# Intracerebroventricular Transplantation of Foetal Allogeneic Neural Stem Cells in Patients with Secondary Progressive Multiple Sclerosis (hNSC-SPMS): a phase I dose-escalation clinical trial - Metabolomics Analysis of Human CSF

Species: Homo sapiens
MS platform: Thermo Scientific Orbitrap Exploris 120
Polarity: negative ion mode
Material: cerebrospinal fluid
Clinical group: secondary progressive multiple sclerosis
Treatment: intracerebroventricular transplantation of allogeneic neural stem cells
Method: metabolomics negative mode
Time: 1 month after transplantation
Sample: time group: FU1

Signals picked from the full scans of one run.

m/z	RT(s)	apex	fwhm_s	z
202.0264	79	7.3e5	9	-
117.9287	79	1.8e5	2	-
99.0200	79	6.7e4	61	-
189.0074	79	2.2e5	4	-
98.0248	79	2.1e5	1	1
172.9942	79	2.0e5	3	-
159.0150	80	4.1e5	29	-
168.8363	80	7.9e4	32	-
203.0231	80	9.7e5	37	-
301.0267	80	1.5e5	24	-
86.0248	81	1.2e5	56	-
93.0207	81	1.2e5	7	-
334.9770	81	7.0e4	34	-
176.9811	81	9.5e4	33	-
204.0264	81	7.3e4	27	-
184.0102	81	7.1e4	35	-
68.0142	81	1.8e5	34	-
109.0408	81	7.7e4	11	-
287.0110	82	7.7e4	19	-
161.0126	82	6.7e4	27	-
85.0044	82	6.5e4	39	-
163.8404	82	6.4e4	18	-
335.9748	82	9.0e4	36	-
121.0296	82	7.8e4	43	-
117.0194	82	7.1e4	55	-
165.8374	82	6.3e4	14	-
91.0221	82	1.3e5	8	-
188.0133	82	8.9e4	36	-
222.9767	83	7.7e4	29	1
189.0074	83	2.1e5	11	-
172.9942	83	1.9e5	5	-
117.9287	83	1.8e5	5	-
343.0372	84	1.1e5	20	-
202.0289	84	3.2e5	27	-
117.0044	84	6.4e4	24	-
203.0295	84	1.5e5	36	-
98.0248	84	2.0e5	6	-
115.0513	87	1.1e5	61	-
75.0088	87	1.6e5	3	-
172.9942	88	1.7e5	14	-
98.0248	89	2.0e5	5	-
93.0207	91	1.3e5	10	-
160.9769	92	7.0e4	23	-
202.9874	92	4.5e5	13	-
103.0401	92	2.2e5	27	-
174.9925	93	2.7e5	27	1
189.0074	94	1.8e5	1	-
235.9790	94	8.3e4	33	-
193.9631	94	7.5e4	11	-
188.9718	94	7.7e4	13	-
109.0408	97	6.2e4	9	-
202.9874	97	5.4e5	5	-
93.0207	97	1.2e5	6	-
271.9404	98	7.0e4	50	-
170.8333	99	1.1e5	32	-
92.9281	99	9.2e4	6	-
68.0142	100	1.7e5	7	-
116.9725	101	1.4e5	21	-
113.0357	102	7.6e4	55	-
101.0245	102	2.6e5	29	-
172.9942	102	1.9e5	3	-
98.0248	102	2.2e5	17	-
188.9718	102	9.8e4	6	-
285.0261	103	6.1e4	9	-
283.0286	104	4.4e5	9	-
172.9942	104	1.9e5	6	-
91.0221	104	1.2e5	15	-
365.0316	104	6.0e4	6	1
316.9789	104	9.8e4	12	-
121.0296	104	6.3e4	11	-
269.0130	104	2.1e5	11	-
254.9973	104	7.4e4	8	-
101.0244	105	2.7e5	3	-
189.0074	105	2.1e5	13	1
317.9768	105	1.4e5	12	-
109.0408	105	9.0e4	8	-
199.0071	105	7.8e4	1	-
134.0473	105	2.2e5	2	-
359.0147	105	1.6e5	14	1
344.9990	105	1.0e5	10	-
95.0251	105	6.3e4	11	-
241.0830	105	1.5e5	1	-
174.9547	105	1.1e5	48	-
277.0597	105	7.0e4	1	-
163.0252	105	6.6e4	2	-
374.9922	105	6.2e4	5	-
202.9874	106	9.5e5	11	1
299.0063	106	2.2e5	9	1
247.1188	106	1.5e5	1	-
220.9960	106	9.2e4	9	-
222.9557	106	6.4e4	12	-
91.0221	106	1.5e5	2	-
220.9602	106	1.4e5	43	-
211.0837	106	7.8e4	1	-
176.9501	106	6.0e4	16	-
177.9682	106	2.9e5	38	-
151.0432	106	1.7e5	2	-
188.9718	106	1.5e5	6	-
106.0411	106	9.2e4	4	-
165.0195	106	6.7e4	1	-
240.9693	106	6.5e4	13	-
126.9051	107	1.5e5	13	-
284.9906	107	1.1e5	9	-
271.0702	107	9.6e4	1	-
345.0941	107	8.6e4	1	-
236.9713	107	7.8e5	49	1
221.9580	107	2.7e5	26	1
85.0295	107	1.6e5	2	-
199.0976	107	8.9e4	2	-
261.1344	107	2.5e5	1	-
177.0406	107	5.9e4	2	-
157.0871	107	4.7e5	2	1
180.0545	107	1.5e5	1	-
163.8404	107	1.3e5	2	-
261.0605	107	1.3e5	1	-
165.8374	107	9.4e4	3	-
247.0448	107	9.1e4	1	-
264.0350	107	8.6e4	1	-
151.0402	107	8.4e4	1	-
227.0412	108	2.3e5	1	-
207.0121	108	2.1e5	1	-
171.0483	108	9.6e4	2	-
360.2392	108	8.2e4	1	-
183.0047	108	7.8e5	1	1
178.0669	108	2.6e5	1	-
149.0096	108	2.5e5	2	-
168.0197	108	2.1e5	1	-
213.0256	108	1.8e5	1	-
191.0563	108	9.1e4	2	-
303.9612	108	6.0e4	17	-
168.9894	108	7.5e5	1	-
212.9792	108	3.4e5	1	-
159.1027	108	3.1e5	1	-
215.1289	108	2.4e5	1	-
169.0871	108	1.4e5	2	-
287.1500	108	1.0e5	1	-
221.0819	108	1.2e6	1	-
183.1027	108	4.1e5	1	-
185.0747	108	3.2e5	1	-
165.0557	108	1.6e5	1	-
257.1394	108	1.0e5	5	-
275.1500	108	8.6e4	1	-
213.1132	108	8.2e4	3	-
214.1449	109	7.7e5	1	-
192.0825	109	2.8e5	1	-
329.1243	109	2.0e5	1	-
417.2130	109	1.4e5	1	-
239.1288	109	1.1e5	2	-
211.0976	109	7.9e4	3	-
148.0404	109	4.5e5	1	-
301.1657	109	4.2e5	1	-
245.1394	109	2.6e5	1	-
269.1396	109	1.3e5	2	-
113.0245	109	8.9e4	60	-
253.1445	109	7.5e5	1	1
229.1445	109	4.6e5	1	1
115.0765	109	4.2e5	2	1
278.9949	109	3.9e5	1	-
173.1183	109	3.9e5	2	1
226.0072	109	2.4e5	1	-
241.5739	109	1.8e5	1	-
359.1711	109	1.7e5	2	-
101.0608	109	1.0e5	42	-
283.1551	109	7.3e4	7	-
197.0819	109	7.3e4	4	-
431.2286	110	7.3e5	1	-
249.0778	110	5.2e5	1	-
497.1674	110	4.5e5	1	-
149.0608	110	3.1e5	1	-
289.1658	110	1.1e5	2	-
299.1865	110	5.9e4	3	-
228.1605	110	1.3e6	1	-
255.0878	110	6.1e5	1	-
162.0456	110	3.9e5	1	-
180.0561	110	3.4e5	1	-
243.0695	110	2.3e5	1	-
241.1445	110	2.2e5	4	-
215.0330	110	9.3e4	2	-
207.1026	110	8.3e4	2	-
207.0513	110	7.6e4	3	-
315.1813	110	1.3e6	1	1
185.0819	110	1.6e5	3	-
321.0683	110	1.0e5	5	-
303.1449	110	1.0e5	2	-
301.0058	110	9.4e4	1	-
149.0244	110	9.4e4	1	-
219.0877	110	9.0e4	1	-
228.9905	110	8.7e4	10	-
230.1398	111	9.6e5	1	-
262.1660	111	4.0e5	1	-
170.1187	111	3.9e5	1	-
216.1241	111	2.6e5	1	-
87.0088	111	1.5e5	11	-
209.0820	111	1.1e5	2	-
73.0295	111	1.1e5	74	-
94.9806	111	1.1e5	2	-
93.0013	111	8.8e4	4	-
239.0234	111	6.1e4	1	-
213.0256	111	1.2e6	1	-
167.0201	111	9.9e5	1	-
285.1344	111	8.5e5	2	1
228.0408	111	4.3e5	1	-
356.0163	111	1.4e5	5	-
242.0779	111	1.3e5	6	-
157.0690	111	1.3e5	3	-
124.0404	111	8.5e4	23	-
235.1008	111	8.4e4	3	-
197.1183	111	8.4e4	3	-
257.1031	111	6.4e4	5	-
243.1602	111	1.2e6	1	-
162.0561	111	8.3e5	1	-
253.1080	111	1.6e5	2	-
175.0796	111	1.4e5	4	-
237.0441	111	1.3e5	2	-
211.0612	111	1.2e5	2	-
177.0952	111	9.3e4	3	-
163.0765	111	8.0e4	2	-
231.0877	111	6.8e4	1	-
525.2192	111	5.8e4	1	-
225.0076	111	2.7e5	1	-
249.1529	111	2.0e5	1	-
353.0316	111	1.7e5	4	-
363.0604	111	7.4e4	3	-
201.1132	112	2.1e5	1	-
211.1339	112	1.2e5	2	-
263.0597	112	1.0e5	4	-
381.0475	112	9.4e4	4	-
223.1007	112	8.4e4	3	-
325.1480	112	6.5e4	2	-
317.0469	112	6.5e4	2	-
185.1183	112	1.0e6	1	1
175.0616	112	6.3e5	1	-
120.0316	112	2.5e5	20	-
91.0221	112	2.0e5	6	-
297.1343	112	1.4e5	2	-
241.1080	112	1.2e5	2	-
355.0183	112	1.1e5	6	-
303.1814	112	9.5e4	2	-
343.1397	112	8.4e4	3	-
355.0286	112	8.1e4	4	-
317.1606	112	7.7e4	5	-
322.0841	112	6.3e4	4	-
447.1344	112	1.3e6	1	-
300.0982	112	8.3e5	6	1
300.0435	112	2.8e5	4	1
162.0197	112	2.0e5	1	-
507.1216	112	1.6e5	14	1
357.1555	112	9.0e4	2	-
305.1606	112	7.3e4	4	-
291.1449	112	7.1e4	2	-
117.0557	112	6.9e4	12	-
149.0096	112	4.5e5	1	-
153.0557	112	1.9e5	1	-
267.0725	112	1.6e5	5	-
267.1602	112	9.3e4	2	-
245.1033	112	7.9e4	1	-
377.0761	112	7.1e4	4	-
341.1793	112	6.5e4	3	-
367.0317	112	6.2e4	4	-
271.1187	112	5.8e4	7	-
221.0671	113	8.9e5	6	-
443.1415	113	5.5e5	6	-
101.0244	113	3.0e5	17	-
201.1496	113	2.9e5	2	1
339.0028	113	2.3e5	5	-
377.0217	113	2.0e5	4	1
279.0482	113	1.1e5	5	-
257.1759	113	8.0e4	2	-
167.0714	113	7.2e4	8	-
223.0640	113	6.9e4	5	-
283.1188	113	6.3e4	1	-
207.1057	113	6.7e5	3	-
276.0538	113	3.6e5	5	1
445.1381	113	8.7e4	5	-
307.1039	113	1.2e6	1	1
225.0076	113	7.4e5	2	-
121.0295	113	6.7e5	1	1
297.0751	113	5.3e5	1	-
286.0826	113	4.6e5	5	1
302.0733	113	2.9e5	7	-
262.0979	113	2.9e5	1	-
321.0808	113	2.4e5	6	-
324.1793	113	1.7e5	1	-
310.1636	113	1.6e5	1	-
255.1602	113	1.5e5	4	-
141.0921	113	1.2e5	2	-
327.1636	113	1.2e5	1	-
237.1167	113	1.1e5	1	-
366.2215	113	9.1e4	2	-
264.1580	113	9.0e4	1	-
261.9846	113	7.7e4	66	-
139.0765	113	5.9e4	2	-
403.2337	113	5.9e4	1	-
129.0921	114	8.1e5	1	1
482.2611	114	1.6e5	1	-
222.0666	114	1.0e5	4	-
222.0703	114	9.6e4	6	-
80.0016	114	7.3e4	5	-
185.1003	114	6.4e4	2	-
171.0275	114	6.1e4	5	-
225.1496	114	3.1e5	1	-
320.1901	114	2.1e5	1	-
281.0882	114	1.5e5	6	-
233.0461	114	1.3e5	2	-
523.1343	114	7.2e4	15	-
253.1445	114	3.7e5	2	1
387.2023	114	9.4e4	1	-
199.1340	114	2.6e5	5	-
587.3073	114	1.2e5	1	-
209.1547	114	9.4e4	1	-
207.1058	115	8.0e5	3	-
135.0452	115	3.5e5	3	-
136.0166	115	2.4e5	1	-
218.0823	115	2.3e5	1	-
345.0498	115	1.5e5	9	-
194.9058	115	1.4e5	8	-
236.0928	115	9.5e4	1	-
655.1587	115	8.0e4	3	-
263.1322	115	6.5e4	1	-
243.1602	115	2.9e5	2	-
102.9568	115	1.6e5	11	-
338.0602	115	1.3e5	10	-
283.1374	115	9.7e4	1	-
104.9539	115	6.6e4	4	-
279.0126	115	9.4e5	1	-
301.0057	115	8.3e5	1	-
301.0601	115	7.5e5	1	-
305.0315	115	6.4e5	2	-
226.0247	115	6.0e5	1	-
288.0438	115	2.4e5	2	-
289.0412	115	2.3e5	2	-
323.0420	115	2.2e5	1	-
302.0050	115	1.5e5	2	-
304.2128	115	1.4e5	1	-
317.0371	115	1.1e5	2	-
267.1239	115	1.1e5	2	-
171.1391	115	1.0e5	27	-
99.0451	115	7.8e4	6	-
80.9169	115	4.8e5	72	-
278.0152	115	3.1e5	1	-
521.1372	115	2.9e5	22	-
375.0244	115	2.0e5	2	-
357.0141	115	8.6e4	3	-
298.0467	115	8.0e4	2	-
212.0459	116	5.1e5	1	-
91.0221	116	3.9e5	5	-
309.1380	116	3.4e5	1	-
169.0344	116	2.6e5	1	-
235.1191	116	2.6e5	1	-
156.9909	116	2.1e5	14	-
345.1717	116	1.3e5	1	-
369.1046	116	1.2e5	1	-
248.0799	116	9.5e4	4	-
150.0092	116	1.2e6	1	-
353.0136	116	3.9e5	2	-
355.0107	116	2.8e5	1	-
462.1157	116	2.3e5	11	-
74.9908	116	1.7e5	2	-
335.0212	116	1.4e5	5	-
302.0226	116	1.2e5	2	-
87.0452	116	8.9e4	69	-
359.1874	116	8.6e4	3	-
194.9887	116	6.4e4	3	-
185.1547	116	6.1e4	8	-
262.0979	116	8.1e5	1	-
359.0655	116	5.7e5	8	1
313.1145	116	2.3e5	9	-
155.0017	116	2.1e5	16	-
116.9725	116	1.8e5	16	-
177.0407	116	1.8e5	1	-
193.0871	116	1.4e5	2	-
238.1018	116	1.3e5	8	-
273.0751	116	1.2e5	6	-
251.1290	116	1.2e5	1	-
315.1450	116	1.2e5	2	-
323.1165	116	1.2e5	2	-
111.0452	116	8.6e4	5	-
309.1531	116	8.2e4	2	-
298.1190	116	7.6e4	9	-
122.0248	116	7.3e4	3	-
718.0271	116	6.9e4	4	-
128.0047	116	6.1e4	11	-
237.0620	117	5.0e5	1	-
227.0413	117	3.3e5	1	-
329.1970	117	3.0e5	2	-
347.1509	117	2.9e5	1	-
167.0201	117	1.6e5	2	-
147.9589	117	1.5e5	78	-
467.1234	117	1.4e5	2	-
271.1551	117	1.2e5	4	-
361.1504	117	9.4e4	2	-
381.0295	117	9.1e4	2	-
209.0043	117	6.5e4	11	-
291.0158	117	9.4e5	1	-
279.0126	117	8.6e5	1	-
300.0256	117	7.8e5	3	1
301.0057	117	7.5e5	1	-
226.0071	117	6.2e5	1	-
181.0358	117	5.0e5	1	-
373.0451	117	1.7e5	1	-
